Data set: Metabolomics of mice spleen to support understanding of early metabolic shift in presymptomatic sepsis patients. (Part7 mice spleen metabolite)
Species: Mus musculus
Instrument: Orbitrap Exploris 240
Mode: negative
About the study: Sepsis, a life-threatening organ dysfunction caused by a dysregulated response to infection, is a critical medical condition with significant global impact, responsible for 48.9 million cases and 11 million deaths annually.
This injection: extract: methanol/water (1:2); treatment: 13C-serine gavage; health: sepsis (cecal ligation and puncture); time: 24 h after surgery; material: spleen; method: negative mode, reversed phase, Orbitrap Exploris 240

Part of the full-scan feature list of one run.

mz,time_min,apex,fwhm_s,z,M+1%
393.200,6.57,4.3e5,3,-,-
833.956,6.57,3.1e5,3,2,108
447.074,6.57,1.8e5,3,-,-
389.186,6.57,1.6e5,3,-,-
402.076,6.57,1.0e5,3,-,-
437.045,6.57,9.0e4,3,-,-
370.138,6.57,8.3e4,3,-,-
392.183,6.57,6.8e4,3,-,-
571.314,6.59,3.8e5,2,-,-
538.245,6.59,3.3e5,3,2,50
316.188,6.59,3.3e5,5,1,13
375.171,6.59,2.4e5,3,-,-
472.058,6.59,2.2e5,3,-,-
546.330,6.59,2.1e5,3,-,-
427.060,6.59,1.7e5,3,-,-
334.177,6.59,1.7e5,4,-,-
725.409,6.59,1.6e5,2,2,101
395.123,6.59,1.5e5,3,-,-
963.454,6.59,1.1e5,3,-,-
924.932,6.59,1.1e5,3,2,70
417.031,6.59,9.9e4,3,-,-
442.268,6.59,9.6e4,3,-,-
576.239,6.60,4.2e5,3,-,-
357.164,6.60,3.8e5,3,1,13
343.096,6.60,3.6e5,3,1,15
645.811,6.60,3.0e5,3,2,89
311.159,6.60,2.8e5,3,-,-
672.362,6.60,2.1e5,3,1,40
530.357,6.60,1.9e5,3,-,-
372.100,6.60,1.9e5,3,-,-
368.036,6.60,1.8e5,3,-,-
130.944,6.60,1.8e5,16,-,-
384.099,6.60,1.6e5,3,-,-
645.420,6.60,1.5e5,3,-,-
379.146,6.60,1.5e5,3,-,-
370.033,6.60,1.5e5,3,-,-
342.088,6.60,1.4e5,3,-,-
386.099,6.60,9.8e4,3,-,-
369.044,6.60,9.7e4,3,-,-
411.084,6.60,9.0e4,3,-,-
489.027,6.60,8.5e4,3,-,-
376.070,6.60,7.9e4,3,-,-
934.494,6.60,7.0e4,3,-,-
485.224,6.60,6.8e4,7,-,-
371.040,6.60,6.8e4,3,-,-
660.373,6.61,5.4e5,2,-,-
615.445,6.61,4.7e5,3,-,-
413.204,6.61,3.4e5,3,1,20
544.372,6.61,2.7e5,3,-,-
439.254,6.61,2.0e5,3,-,-
366.146,6.61,2.0e5,3,1,21
403.201,6.61,1.8e5,5,1,32
333.068,6.61,1.5e5,3,-,-
570.327,6.61,1.2e5,3,-,-
631.404,6.61,1.1e5,3,1,66
445.231,6.61,1.1e5,3,-,-
507.168,6.61,9.7e4,3,-,-
647.379,6.61,9.6e4,3,-,-
578.357,6.61,9.2e4,3,-,-
400.170,6.61,8.1e4,5,-,-
541.219,6.61,7.3e4,3,-,-
328.149,6.61,6.6e4,3,-,-
606.352,6.61,6.2e4,3,-,-
475.177,6.62,4.5e5,3,-,-
452.171,6.62,4.3e5,3,1,28
416.194,6.62,3.8e5,3,-,-
485.260,6.62,3.8e5,3,1,27
517.196,6.62,3.4e5,3,1,21
467.261,6.62,1.9e5,3,-,-
407.242,6.62,1.9e5,3,-,-
360.214,6.62,1.6e5,3,-,-
497.223,6.62,1.5e5,3,-,-
513.266,6.62,1.4e5,3,-,-
471.191,6.62,1.3e5,3,-,-
419.207,6.62,1.3e5,3,1,37
434.264,6.62,1.1e5,3,-,-
378.203,6.62,1.1e5,2,-,-
439.179,6.62,9.7e4,3,-,-
383.230,6.62,7.9e4,3,-,-
507.242,6.62,7.5e4,3,-,-
555.315,6.63,4.2e5,3,1,31
314.209,6.63,1.9e5,3,-,-
519.208,6.63,1.6e5,3,-,-
350.185,6.63,1.1e5,3,-,-
468.211,6.63,9.3e4,3,-,-
511.239,6.63,8.4e4,3,-,-
451.219,6.63,8.0e4,3,-,-
259.130,6.64,3.9e5,4,-,-
390.204,6.64,2.1e5,5,-,-
827.394,6.64,1.4e5,3,2,84
838.479,6.64,6.3e4,3,-,-
229.119,6.64,6.2e4,3,-,-
292.130,6.65,2.7e5,3,-,-
279.084,6.65,1.9e5,3,-,-
440.202,6.65,1.7e5,3,-,-
474.189,6.65,1.7e5,3,-,-
696.835,6.65,7.4e4,3,2,92
598.271,6.66,4.7e5,3,1,28
360.196,6.66,4.6e5,3,1,17
520.255,6.66,3.8e5,3,1,25
